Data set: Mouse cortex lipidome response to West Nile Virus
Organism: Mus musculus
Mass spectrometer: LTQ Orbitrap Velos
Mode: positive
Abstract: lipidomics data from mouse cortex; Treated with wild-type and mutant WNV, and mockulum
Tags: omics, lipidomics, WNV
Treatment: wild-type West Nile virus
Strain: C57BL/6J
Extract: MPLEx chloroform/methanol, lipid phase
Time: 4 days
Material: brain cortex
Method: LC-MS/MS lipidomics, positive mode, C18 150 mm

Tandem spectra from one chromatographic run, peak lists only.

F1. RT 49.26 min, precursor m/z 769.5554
# STRONG (over 20%)
184.0444
# MEDIUM (5 to 20%)
185.0205 / 467.3878 / 526.4730 / 656.4972 / 671.4519 / 752.1042
# WEAK (up to 5%)
400.9167 / 499.4269 / 552.3254 / 645.6491

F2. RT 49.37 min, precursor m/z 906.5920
# STRONG (over 20%)
184.0780 / 629.6615 / 651.6528 / 721.7687 / 848.8582 / 861.5604 / 888.6086 / 889.6274
# MEDIUM (5 to 20%)
261.0590 / 307.3451 / 340.9028 / 355.2739 / 429.2170 / 470.0214 / 583.4287 / 605.6488 / 617.7124 / 634.8424 / 649.5180 / 652.7474 / 721.1316 / 757.8760 / 787.9696 / 808.5016 / 819.5642 / 843.3994 / 847.5997 / 874.6227

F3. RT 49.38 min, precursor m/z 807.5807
# STRONG (over 20%)
184.0519 / 184.8869 / 264.2979 / 623.6689
# MEDIUM (5 to 20%)
186.0342 / 282.3395 / 294.1950 / 329.8455 / 520.1936 / 609.9183 / 625.4377 / 651.5283 / 652.7848 / 667.6628 / 697.4246 / 734.9634 / 751.7166 / 752.3829 / 790.6005 / 791.4691
# WEAK (up to 5%)
265.2047 / 628.8478 / 707.5605 / 710.6918

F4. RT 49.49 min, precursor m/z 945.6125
# STRONG (over 20%)
760.5031 / 858.5458
# MEDIUM (5 to 20%)
607.2026 / 627.6895 / 641.3024 / 759.4268 / 778.5377 / 857.7001 / 927.7043
# WEAK (up to 5%)
256.2386 / 319.1190 / 385.3023 / 495.4541 / 609.4989 / 616.7167 / 761.4054 / 770.5223 / 785.5868 / 816.5927 / 846.8899 / 847.8146 / 867.5684 / 912.9452

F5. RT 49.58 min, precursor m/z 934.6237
# STRONG (over 20%)
628.6832 / 629.5840
# MEDIUM (5 to 20%)
627.5428
# WEAK (up to 5%)
341.4011 / 674.6340 / 729.5621 / 916.6116

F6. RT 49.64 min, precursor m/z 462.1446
# STRONG (over 20%)
149.0446 / 342.0174 / 359.0284 / 360.0282 / 430.0883
# MEDIUM (5 to 20%)
139.9388 / 150.0439 / 184.0731 / 341.0150 / 343.9980
# WEAK (up to 5%)
92.9450 / 114.1096 / 115.9519 / 191.8457 / 197.7847 / 224.0672 / 297.1484 / 414.1361 / 456.8403

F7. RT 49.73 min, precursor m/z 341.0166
# STRONG (over 20%)
285.3176 / 324.9901
# MEDIUM (5 to 20%)
123.1240 / 137.1465 / 325.8980
# WEAK (up to 5%)
111.1283 / 151.1103 / 165.1614 / 173.1500 / 265.2915 / 326.9863

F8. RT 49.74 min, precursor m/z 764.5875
# STRONG (over 20%)
184.0583 / 308.2258 / 546.2427 / 607.9775 / 623.5706 / 666.5958 / 719.6263 / 746.6239 / 753.5540

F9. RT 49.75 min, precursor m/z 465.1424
# STRONG (over 20%)
448.1239
# MEDIUM (5 to 20%)
375.4467 / 393.3528 / 447.3920
# WEAK (up to 5%)
149.1244 / 179.1716 / 195.0947 / 197.0995 / 305.1922 / 320.3445 / 432.2517

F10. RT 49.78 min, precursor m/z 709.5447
# STRONG (over 20%)
184.0730 / 185.0767 / 186.0774
# WEAK (up to 5%)
124.9996 / 187.0807

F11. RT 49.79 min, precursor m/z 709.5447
# STRONG (over 20%)
184.0103 / 185.0037 / 186.0054
# WEAK (up to 5%)
187.0289

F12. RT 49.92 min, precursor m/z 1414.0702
# STRONG (over 20%)
706.6055 / 707.5731 / 708.5304
# MEDIUM (5 to 20%)
720.5995 / 721.5790 / 890.6519
# WEAK (up to 5%)
722.5657 / 889.6973 / 1354.1959 / 1355.1594

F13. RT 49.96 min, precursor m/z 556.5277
# STRONG (over 20%)
500.3957
# MEDIUM (5 to 20%)
148.9696 / 499.2672 / 501.3897 / 538.2702
# WEAK (up to 5%)
350.1649 / 404.4170 / 418.3622 / 448.4146

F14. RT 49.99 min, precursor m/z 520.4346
# STRONG (over 20%)
502.6646
# WEAK (up to 5%)
184.0308 / 282.2748 / 321.3368 / 504.0538

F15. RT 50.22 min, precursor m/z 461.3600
# STRONG (over 20%)
99.1292 / 141.1106 / 289.0128 / 306.6976 / 347.3094 / 401.2052 / 443.3571 / 444.4467
# MEDIUM (5 to 20%)
303.3034 / 406.4060

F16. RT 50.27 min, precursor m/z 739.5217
# STRONG (over 20%)
183.1044 / 264.1650 / 288.0444 / 397.0224 / 403.3354 / 455.3547 / 558.5450 / 559.6377 / 668.5488 / 711.8661 / 712.6876 / 720.5865
# MEDIUM (5 to 20%)
292.3278 / 341.1845 / 369.2782 / 371.3013 / 395.2903 / 411.2025 / 473.2917 / 560.4772 / 618.6668 / 719.3287 / 721.9335

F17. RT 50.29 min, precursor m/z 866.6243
# STRONG (over 20%)
681.6643 / 808.6980 / 848.6240
# MEDIUM (5 to 20%)
603.5713 / 627.7222 / 651.8094 / 683.4617 / 697.6299 / 736.4071 / 743.5129 / 807.8096 / 838.5322 / 849.4618
# WEAK (up to 5%)
321.2772 / 582.4329 / 610.3770 / 663.5618 / 680.5872 / 703.5150 / 725.5453 / 747.4883 / 749.9587 / 767.8448 / 769.5499 / 803.7831 / 806.6821 / 809.4847 / 821.7412

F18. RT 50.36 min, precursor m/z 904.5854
# STRONG (over 20%)
550.4341 / 561.6885 / 721.4564 / 724.7433 / 844.5608 / 845.5129 / 848.6447 / 886.7853 / 887.7639 / 904.5797
# MEDIUM (5 to 20%)
493.4120 / 509.3697 / 519.4651 / 576.5123 / 592.5237 / 594.3652 / 608.6503 / 620.2194 / 629.4899 / 648.1968 / 685.2484 / 686.3102 / 720.4156 / 765.6073 / 785.9391 / 800.6233 / 823.6990 / 858.6985

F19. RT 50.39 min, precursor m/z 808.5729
# STRONG (over 20%)
184.0226 / 185.0059
# MEDIUM (5 to 20%)
186.0903

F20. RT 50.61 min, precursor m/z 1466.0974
# STRONG (over 20%)
732.6229 / 733.5782 / 734.5698
# MEDIUM (5 to 20%)
746.6002 / 747.5966 / 916.6577
# WEAK (up to 5%)
748.6470 / 915.7272 / 1406.0854 / 1407.0692

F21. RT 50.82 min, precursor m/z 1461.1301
# STRONG (over 20%)
729.6467 / 732.6768 / 915.7716
# MEDIUM (5 to 20%)
746.7268 / 914.9287
# WEAK (up to 5%)
711.6396 / 730.6353 / 731.6503 / 743.7180 / 836.5438 / 912.8883 / 941.1583

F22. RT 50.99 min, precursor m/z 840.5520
# STRONG (over 20%)
653.6595 / 655.6642 / 657.4089 / 699.6229 / 781.3903
# MEDIUM (5 to 20%)
573.3770 / 627.6699 / 654.7214 / 673.6183 / 700.8547 / 739.6951 / 742.7933 / 822.6189
# WEAK (up to 5%)
184.1347 / 207.0882 / 474.1979 / 476.3705 / 503.7864 / 558.5408 / 588.4716 / 652.4406 / 703.6265 / 740.7773 / 748.5344 / 766.5657 / 784.8159 / 797.7821 / 823.9847

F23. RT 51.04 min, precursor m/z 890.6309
# STRONG (over 20%)
672.1860 / 707.5524
# MEDIUM (5 to 20%)
424.4805 / 630.6122 / 649.8118 / 651.4552 / 721.7649 / 731.8535 / 785.5176 / 795.9413 / 805.4731 / 809.6864 / 832.1604 / 854.6741
# WEAK (up to 5%)
307.0866 / 577.7234 / 611.6974 / 616.4236 / 789.6683 / 806.6129 / 872.0631 / 872.8831

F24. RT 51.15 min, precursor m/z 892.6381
# STRONG (over 20%)
385.1869 / 564.3114 / 707.5627 / 805.4525 / 834.6295
# MEDIUM (5 to 20%)
521.1538 / 582.3698 / 608.2385 / 627.6214 / 629.6459 / 635.6628 / 651.5164 / 674.4148 / 709.5803 / 725.5580 / 794.6393 / 815.6028 / 832.2748 / 833.5433 / 874.7948 / 875.7607
# WEAK (up to 5%)
623.5065 / 626.3914 / 688.6992 / 708.4045 / 710.4429 / 816.6289 / 860.7075

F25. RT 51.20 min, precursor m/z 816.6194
# STRONG (over 20%)
184.1406 / 220.8986 / 465.3152 / 476.1233 / 509.1895 / 524.4200 / 629.7671 / 705.0060 / 729.4423
# MEDIUM (5 to 20%)
798.6250 / 799.5695

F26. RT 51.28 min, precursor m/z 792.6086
# STRONG (over 20%)
184.0728
# MEDIUM (5 to 20%)
185.0763 / 623.5020
# WEAK (up to 5%)
95.0859 / 105.0701 / 131.0849 / 139.0121 / 170.0566 / 186.0771 / 294.3196 / 371.4374 / 400.0998 / 509.2080 / 651.5363 / 694.5558

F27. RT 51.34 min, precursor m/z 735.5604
# STRONG (over 20%)
184.0730 / 185.0766 / 186.0773
# MEDIUM (5 to 20%)
124.9996
# WEAK (up to 5%)
187.0808

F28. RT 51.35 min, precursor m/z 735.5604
# STRONG (over 20%)
184.0125 / 184.9605 / 186.0572
# MEDIUM (5 to 20%)
187.0560
# WEAK (up to 5%)
717.6649

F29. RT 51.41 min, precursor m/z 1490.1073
# STRONG (over 20%)
732.5833 / 758.6544
# MEDIUM (5 to 20%)
706.5028 / 707.7268 / 746.7211 / 772.7109 / 782.6832 / 783.7130 / 941.7177 / 1431.2823
# WEAK (up to 5%)
733.2726 / 759.6353 / 797.8358 / 843.7012 / 915.8354 / 966.1399 / 966.8829 / 1399.9132

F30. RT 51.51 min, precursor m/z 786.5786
# STRONG (over 20%)
184.0730 / 185.0767 / 186.0774
# MEDIUM (5 to 20%)
187.0809
# WEAK (up to 5%)
124.9996

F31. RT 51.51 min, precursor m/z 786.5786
# STRONG (over 20%)
184.0109 / 185.0810 / 185.9963
# MEDIUM (5 to 20%)
187.0406
# WEAK (up to 5%)
478.5337 / 529.3954 / 644.9698 / 689.0103 / 726.4800 / 743.6642 / 768.9402

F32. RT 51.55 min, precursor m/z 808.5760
# STRONG (over 20%)
184.0116 / 748.7507
# MEDIUM (5 to 20%)
185.0026 / 186.0277 / 667.4883 / 749.6581 / 750.8003
# WEAK (up to 5%)
525.1906 / 623.6132 / 625.7134 / 628.8406

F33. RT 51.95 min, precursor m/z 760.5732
# STRONG (over 20%)
184.0206 / 185.0207
# MEDIUM (5 to 20%)
185.9904

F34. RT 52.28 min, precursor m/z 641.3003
# STRONG (over 20%)
137.1694 / 267.3339 / 283.2942 / 284.3395 / 339.9505 / 623.0504 / 624.4176
# MEDIUM (5 to 20%)
269.8438 / 311.2397 / 463.3723

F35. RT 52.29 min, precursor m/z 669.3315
# STRONG (over 20%)
241.0909 / 283.2825 / 300.2727 / 415.6665 / 495.4336 / 571.6283 / 624.4606 / 651.6899 / 652.6144
# MEDIUM (5 to 20%)
279.2824 / 282.3098 / 310.2765 / 341.2382 / 453.5001 / 465.3345 / 492.5531 / 525.4207 / 526.5104 / 534.5784 / 535.6417 / 564.7280 / 586.8834 / 588.4338 / 605.6720 / 611.8003 / 613.2906 / 650.5856
# WEAK (up to 5%)
330.0800

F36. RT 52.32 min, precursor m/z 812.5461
# STRONG (over 20%)
184.1159 / 627.6118 / 671.5845 / 714.6061 / 769.5529
# MEDIUM (5 to 20%)
185.1257 / 186.1321 / 689.5934
# WEAK (up to 5%)
187.1202 / 629.1683 / 673.6243 / 770.3330

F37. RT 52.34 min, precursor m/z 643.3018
# STRONG (over 20%)
267.2620 / 626.2691
# MEDIUM (5 to 20%)
341.9353
# WEAK (up to 5%)
283.2688 / 339.9450 / 585.4384

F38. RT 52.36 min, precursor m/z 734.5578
# STRONG (over 20%)
184.0159 / 185.0480

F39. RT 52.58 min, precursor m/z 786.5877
# STRONG (over 20%)
183.9983
# MEDIUM (5 to 20%)
185.0034 / 186.0894 / 743.5000
# WEAK (up to 5%)
458.1893 / 645.5531 / 688.6370

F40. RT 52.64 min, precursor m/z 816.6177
# STRONG (over 20%)
675.6868
# MEDIUM (5 to 20%)
561.5333 / 629.8323 / 631.6555 / 673.6445 / 718.5383 / 724.7960 / 731.6340 / 772.8486 / 773.6115 / 798.6754
# WEAK (up to 5%)
311.2672 / 486.2968 / 524.5688 / 576.5745 / 603.8767 / 609.6923 / 649.7576 / 672.7048 / 676.7596 / 736.7240 / 755.9026 / 757.6488

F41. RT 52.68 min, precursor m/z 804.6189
# STRONG (over 20%)
745.4653 / 786.8328
# MEDIUM (5 to 20%)
184.0598 / 447.4697 / 524.4347 / 621.6335 / 634.8631 / 663.8430 / 746.1151 / 747.6062 / 750.6370 / 761.8960
# WEAK (up to 5%)
499.7679

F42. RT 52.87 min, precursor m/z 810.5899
# STRONG (over 20%)
184.0785 / 185.0569
# MEDIUM (5 to 20%)
186.0869
# WEAK (up to 5%)
186.8583 / 504.5421 / 522.4470 / 546.3611 / 571.4860 / 627.6571 / 709.9722 / 712.5376 / 751.5460 / 767.3767

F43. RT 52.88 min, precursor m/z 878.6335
# STRONG (over 20%)
651.6215 / 737.5747 / 747.6759 / 822.5079 / 860.6882
# MEDIUM (5 to 20%)
222.0706 / 246.0642 / 450.3923 / 453.3634 / 517.6895 / 547.5255 / 557.5891 / 655.6823 / 702.7094 / 744.2745 / 746.6279 / 782.4525 / 791.7358 / 792.4052 / 797.3770 / 802.7499 / 806.2118 / 815.7903 / 818.4812 / 819.6426 / 821.4277 / 835.6638 / 861.8374

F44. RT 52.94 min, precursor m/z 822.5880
# STRONG (over 20%)
184.0906 / 185.1196 / 763.5944
# MEDIUM (5 to 20%)
186.1559
# WEAK (up to 5%)
386.3440 / 510.4270 / 512.3900 / 625.7843 / 637.7023 / 765.2701 / 779.8043

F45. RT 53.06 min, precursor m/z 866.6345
# STRONG (over 20%)
478.4803 / 725.7399 / 784.6479 / 806.7006
# MEDIUM (5 to 20%)
184.1677 / 206.1976 / 207.9556 / 260.0142 / 271.2737 / 469.3264 / 562.2982 / 582.3693 / 584.5469 / 589.0864 / 648.6936 / 683.2833 / 766.7510 / 809.5298 / 848.6920
# WEAK (up to 5%)
504.2389 / 528.7850 / 546.1115 / 627.6073 / 797.6039 / 807.5608 / 830.8584

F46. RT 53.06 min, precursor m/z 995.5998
# STRONG (over 20%)
220.0882 / 232.0882 / 330.0651 / 373.1069
# MEDIUM (5 to 20%)
275.1303 / 293.1407
# WEAK (up to 5%)
184.1116 / 623.5026

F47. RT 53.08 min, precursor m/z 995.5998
# STRONG (over 20%)
330.0150 / 373.0572 / 952.6176
# MEDIUM (5 to 20%)
232.0249 / 623.6326

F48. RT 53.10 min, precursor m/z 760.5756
# STRONG (over 20%)
183.9787 / 760.5687
# MEDIUM (5 to 20%)
185.0210 / 185.9826 / 717.2118
# WEAK (up to 5%)
169.2036 / 281.0199 / 376.1410 / 415.2278 / 497.3316 / 606.5875 / 609.9418 / 673.6282

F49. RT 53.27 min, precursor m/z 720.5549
# STRONG (over 20%)
184.0256 / 579.5291
# MEDIUM (5 to 20%)
184.9931 / 186.0179
# WEAK (up to 5%)
363.3225 / 523.5372 / 702.6432

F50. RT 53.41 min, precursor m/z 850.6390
# STRONG (over 20%)
566.3137 / 832.6691 / 850.6326
# MEDIUM (5 to 20%)
225.1207 / 226.1905 / 441.3832 / 727.6445
# WEAK (up to 5%)
217.9592 / 277.2518 / 380.3282 / 390.1541 / 665.4163

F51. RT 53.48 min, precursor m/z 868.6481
# STRONG (over 20%)
528.3777 / 584.3549 / 602.4071 / 685.8123 / 726.5405 / 727.5101 / 809.7262 / 851.5936
# MEDIUM (5 to 20%)
357.3489 / 395.3640 / 484.2900 / 486.5136 / 586.1946 / 627.5304 / 649.6921 / 661.7860 / 665.6348 / 683.6849 / 693.4709 / 758.7059 / 770.8767 / 786.6332 / 810.5447 / 823.5854 / 836.6825 / 840.8219 / 841.5135 / 850.6523
